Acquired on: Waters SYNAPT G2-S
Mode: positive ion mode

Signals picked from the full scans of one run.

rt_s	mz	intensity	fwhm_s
766	152.119	7.2e2	241
766	135.003	5.6e2	84
766	277.103	4.6e2	44
766	275.889	4.5e2	56
766	705.505	4.0e2	92
766	787.582	3.9e2	51
766	318.124	3.8e2	76
766	191.129	3.6e2	40
766	251.125	3.4e2	124
766	179.128	3.3e2	28
766	395.239	3.2e2	41
766	358.841	2.9e2	28
766	719.538	2.8e2	40
766	127.087	2.5e2	56
766	387.136	2.4e2	23
766	152.024	2.0e2	36
770	150.103	1.0e3	87
770	174.082	9.5e2	28
770	233.078	8.6e2	237
770	125.071	5.4e2	45
770	166.110	3.9e2	31
770	114.092	3.9e2	95
770	155.154	3.5e2	36
770	745.598	3.3e2	20
770	172.112	2.9e2	172
770	163.123	2.6e2	53
775	315.177	1.0e3	241
775	326.378	7.5e2	40
775	139.098	5.6e2	216
775	762.573	4.4e2	48
775	179.118	3.5e2	28
775	161.107	2.7e2	23
775	458.275	2.3e2	48
775	303.101	2.2e2	25
775	593.220	1.8e2	31
778	685.433	2.4e3	12
778	663.451	9.3e2	15
778	236.168	6.8e2	40
778	229.104	4.0e2	112
778	449.198	3.9e2	51
778	329.157	3.7e2	100
778	415.153	3.6e2	15
778	262.178	3.5e2	56
778	175.098	3.3e2	48
778	220.144	2.3e2	25
778	140.082	1.7e2	36
782	394.876	1.0e3	40
782	331.208	7.7e2	172
782	229.068	7.2e2	28
782	175.133	5.5e2	32
782	250.178	3.2e2	20
782	368.425	2.7e2	44
782	289.069	2.4e2	28
786	467.204	2.1e3	25
786	125.108	1.5e3	213
786	201.073	1.4e3	241
786	107.967	7.4e2	40
786	377.119	7.1e2	45
786	399.177	6.6e2	20
786	329.192	4.1e2	33
786	180.113	4.1e2	148
786	216.838	3.5e2	48
786	192.113	3.2e2	140
790	234.894	1.0e3	23
790	123.941	7.7e2	40
790	259.915	7.6e2	45
790	112.896	7.2e2	100
790	139.915	6.5e2	48
790	285.204	6.4e2	69
790	370.867	5.6e2	28
790	395.890	5.4e2	20
790	329.229	4.2e2	87
790	313.162	3.6e2	45
790	376.216	3.3e2	128
795	144.983	2.6e3	92
795	194.117	2.5e3	17
795	232.896	2.5e3	20
795	105.954	2.3e3	25
795	165.114	1.5e3	25
795	213.110	1.5e3	236
795	146.981	1.5e3	20
795	216.923	1.4e3	32
795	478.835	1.2e3	12
795	248.870	1.1e3	60
795	682.796	1.1e3	12
795	326.886	1.1e3	17
795	572.831	1.0e3	12
795	250.868	9.2e2	17
795	384.845	9.1e2	12
795	656.793	8.7e2	17
795	163.098	8.0e2	228
795	452.832	7.9e2	17
795	260.897	7.8e2	12
795	178.123	7.4e2	20
795	642.816	6.5e2	17
795	751.796	6.4e2	12
795	216.128	6.1e2	216
795	218.920	5.9e2	12
795	355.282	5.8e2	60
795	255.120	5.5e2	45
795	454.830	5.2e2	20
795	488.874	5.1e2	20
795	227.954	4.7e2	23
795	845.694	4.4e2	48
795	289.153	4.4e2	64
795	259.151	3.8e2	28
795	103.076	3.7e2	92
795	426.825	3.4e2	17
795	369.295	3.3e2	45
795	386.841	2.6e2	17
798	189.113	7.2e2	28
803	134.070	5.7e2	24
806	109.970	2.1e3	20
806	130.958	1.9e3	15
806	122.964	1.8e3	20
806	133.064	1.3e3	20
806	197.893	6.2e2	15
806	215.903	5.7e2	23
810	108.962	2.5e3	12
810	241.883	2.0e3	12
810	213.889	1.8e3	12
810	197.916	1.7e3	12
810	225.911	1.1e3	16
810	185.885	5.8e2	20
810	291.864	3.5e2	40
810	107.961	3.2e2	20
815	230.890	1.7e3	28
815	115.979	6.0e2	28
815	139.963	5.6e2	33
815	121.958	5.4e2	23
815	101.986	4.5e2	31
815	123.955	3.0e2	20
818	199.181	4.3e2	28
818	100.932	4.1e2	60
823	160.964	6.8e2	28
823	127.980	5.1e2	25
823	112.979	3.7e2	33
826	111.969	1.6e3	39
826	172.977	1.6e3	51
826	201.887	1.4e3	51
826	135.992	1.1e3	56
826	219.897	9.3e2	39
826	116.975	8.4e2	44
826	151.947	4.4e2	20
826	155.960	4.3e2	31
826	329.844	4.0e2	47
826	224.909	2.9e2	20
831	142.967	2.4e3	64
831	131.951	1.4e3	64
831	136.463	4.4e2	20
831	169.956	3.7e2	24
831	295.837	3.6e2	60
831	185.894	3.1e2	47
831	173.870	3.0e2	28
831	199.944	2.9e2	55
831	305.865	2.5e2	23
831	157.961	2.1e2	55
834	262.857	1.7e3	39
834	234.862	1.3e3	36
834	124.956	1.2e3	67
834	411.756	9.7e2	43
834	276.884	9.6e2	36
834	303.883	8.7e2	28
834	172.862	7.7e2	39
834	173.930	6.1e2	43
834	219.930	5.8e2	28
834	127.974	5.1e2	20
834	260.886	4.5e2	36
834	260.862	3.3e2	59
834	193.928	3.0e2	36
834	154.967	2.5e2	28
834	269.876	2.5e2	47
834	408.850	2.4e2	39
834	258.866	2.0e2	36
838	192.922	1.4e3	56
838	218.868	8.3e2	36
838	217.859	6.6e2	33
838	258.887	6.5e2	31
838	216.931	4.8e2	47
838	210.407	4.8e2	32
838	240.391	4.5e2	28
838	293.854	4.2e2	20
838	226.393	4.0e2	28
838	307.941	3.0e2	31
838	153.931	2.7e2	28
838	202.893	2.3e2	24
838	187.405	2.1e2	36
838	116.927	1.9e2	32
838	169.915	1.7e2	39
842	275.888	1.3e3	47
842	348.886	7.9e2	47
842	152.922	6.4e2	31
842	177.901	5.6e2	56
842	240.891	3.8e2	44
842	115.940	3.0e2	44
842	214.383	2.9e2	36
842	205.911	2.8e2	28
842	193.131	2.8e2	44
842	367.892	2.7e2	39
842	425.781	2.4e2	20
